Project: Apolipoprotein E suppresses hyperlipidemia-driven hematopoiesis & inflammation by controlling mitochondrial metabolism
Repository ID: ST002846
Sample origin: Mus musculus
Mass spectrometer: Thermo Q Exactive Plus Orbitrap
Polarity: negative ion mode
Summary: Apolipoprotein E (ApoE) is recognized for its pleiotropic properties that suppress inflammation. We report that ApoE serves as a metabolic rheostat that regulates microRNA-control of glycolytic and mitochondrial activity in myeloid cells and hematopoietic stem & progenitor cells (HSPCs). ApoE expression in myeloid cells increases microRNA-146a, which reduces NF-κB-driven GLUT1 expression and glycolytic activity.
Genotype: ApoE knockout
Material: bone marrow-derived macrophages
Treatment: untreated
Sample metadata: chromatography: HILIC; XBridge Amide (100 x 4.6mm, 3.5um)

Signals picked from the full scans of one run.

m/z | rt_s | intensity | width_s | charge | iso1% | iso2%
76.970 | 971 | 4.5e4 | 164 | - | - | -
60.020 | 973 | 4.1e4 | 16 | - | - | -
155.054 | 973 | 3.7e4 | 213 | - | - | -
141.012 | 977 | 1.3e5 | 34 | - | - | -
125.900 | 978 | 7.4e4 | 12 | - | - | -
119.032 | 978 | 7.0e4 | 21 | - | - | -
122.025 | 978 | 6.7e4 | 19 | - | - | -
156.986 | 978 | 3.7e4 | 11 | - | - | -
125.900 | 991 | 9.7e4 | 25 | - | - | -
544.680 | 991 | 5.2e4 | 11 | 2 | 50 | -
122.025 | 993 | 7.5e4 | 14 | - | - | -
154.995 | 998 | 9.2e4 | 64 | - | - | -
210.939 | 998 | 4.6e4 | 53 | - | - | -
323.146 | 1000 | 5.5e4 | 25 | - | - | -
134.895 | 1001 | 5.7e5 | 25 | - | - | -
122.025 | 1001 | 6.7e4 | 14 | - | - | -
89.027 | 1001 | 3.6e4 | 32 | - | - | -
208.944 | 1001 | 3.3e4 | 51 | - | - | -
158.911 | 1003 | 7.8e4 | 41 | - | - | -
141.191 | 1005 | 6.3e4 | 25 | - | - | -
119.170 | 1005 | 3.3e4 | 34 | - | - | -
141.063 | 1012 | 5.5e4 | 42 | - | - | -
198.909 | 1014 | 8.1e4 | 14 | - | - | -
60.020 | 1021 | 4.4e4 | 12 | - | - | -
141.024 | 1023 | 8.6e4 | 10 | - | - | -
210.939 | 1024 | 4.6e4 | 33 | - | - | -
134.895 | 1026 | 6.9e5 | 18 | - | - | -
141.012 | 1028 | 1.1e5 | 83 | - | - | -
125.900 | 1028 | 8.1e4 | 37 | - | - | -
122.025 | 1028 | 6.7e4 | 21 | - | - | -
278.010 | 1033 | 4.1e4 | 111 | - | - | -
122.025 | 1035 | 6.3e4 | 7 | - | - | -
141.011 | 1037 | 1.2e5 | 79 | - | - | -
134.895 | 1040 | 7.8e5 | 14 | - | - | -
116.929 | 1040 | 6.4e5 | 111 | - | - | -
158.912 | 1040 | 9.9e4 | 27 | - | - | -
122.025 | 1040 | 6.7e4 | 16 | - | - | -
208.945 | 1040 | 3.4e4 | 41 | - | - | -
94.981 | 1044 | 6.3e5 | 239 | - | - | -
60.020 | 1044 | 4.4e4 | 21 | - | - | -
357.078 | 1044 | 3.7e4 | 49 | - | - | -
125.900 | 1045 | 8.9e4 | 14 | - | - | -
314.083 | 1045 | 3.6e4 | 46 | - | - | -
154.995 | 1047 | 9.7e4 | 28 | - | - | -
158.911 | 1051 | 8.3e4 | 21 | - | - | -
61.020 | 1053 | 5.3e4 | 62 | - | - | -
140.973 | 1053 | 3.6e4 | 16 | - | - | -
208.944 | 1054 | 3.7e4 | 23 | - | - | -
303.067 | 1056 | 6.2e4 | 41 | - | - | -
210.939 | 1056 | 5.4e4 | 50 | - | - | -
125.900 | 1058 | 8.5e4 | 25 | - | - | -
328.063 | 1058 | 5.0e4 | 35 | - | - | -
399.108 | 1058 | 3.4e4 | 35 | - | - | -
60.018 | 1060 | 9.8e4 | 11 | - | - | -
60.020 | 1060 | 4.5e4 | 14 | - | - | -
344.076 | 1060 | 3.6e4 | 64 | - | - | -
134.895 | 1061 | 8.4e5 | 21 | - | - | -
76.970 | 1061 | 5.9e4 | 113 | - | - | -
94.981 | 1063 | 6.8e5 | 23 | - | - | -
158.912 | 1063 | 1.1e5 | 18 | - | - | -
155.054 | 1063 | 3.5e4 | 25 | - | - | -
208.944 | 1067 | 3.6e4 | 25 | - | - | -
283.086 | 1076 | 3.5e4 | 220 | - | - | -
125.900 | 1079 | 1.1e5 | 16 | - | - | -
122.025 | 1079 | 8.0e4 | 41 | - | - | -
156.986 | 1084 | 4.0e4 | 62 | - | - | -
158.912 | 1090 | 9.2e4 | 18 | - | - | -
119.031 | 1090 | 7.2e4 | 209 | - | - | -
154.995 | 1091 | 1.0e5 | 41 | - | - | -
210.940 | 1091 | 4.7e4 | 23 | - | - | -
60.019 | 1093 | 4.6e4 | 25 | - | - | -
208.945 | 1093 | 3.8e4 | 21 | - | - | -
94.981 | 1095 | 9.2e5 | 34 | - | - | -
210.939 | 1095 | 5.7e4 | 53 | - | - | -
178.843 | 1095 | 3.5e4 | 39 | - | - | -
94.981 | 1109 | 9.1e5 | 11 | - | - | -
125.900 | 1111 | 9.8e4 | 32 | - | - | -
130.957 | 1113 | 7.8e5 | 97 | - | - | -
154.995 | 1113 | 1.0e5 | 21 | - | - | -
141.012 | 1113 | 9.9e4 | 26 | - | - | -
60.017 | 1121 | 8.8e4 | 9 | - | - | -
94.981 | 1123 | 1.0e6 | 19 | - | - | -
122.025 | 1125 | 8.0e4 | 37 | - | - | -
60.020 | 1128 | 5.3e4 | 11 | - | - | -
60.018 | 1134 | 1.0e5 | 7 | - | - | -
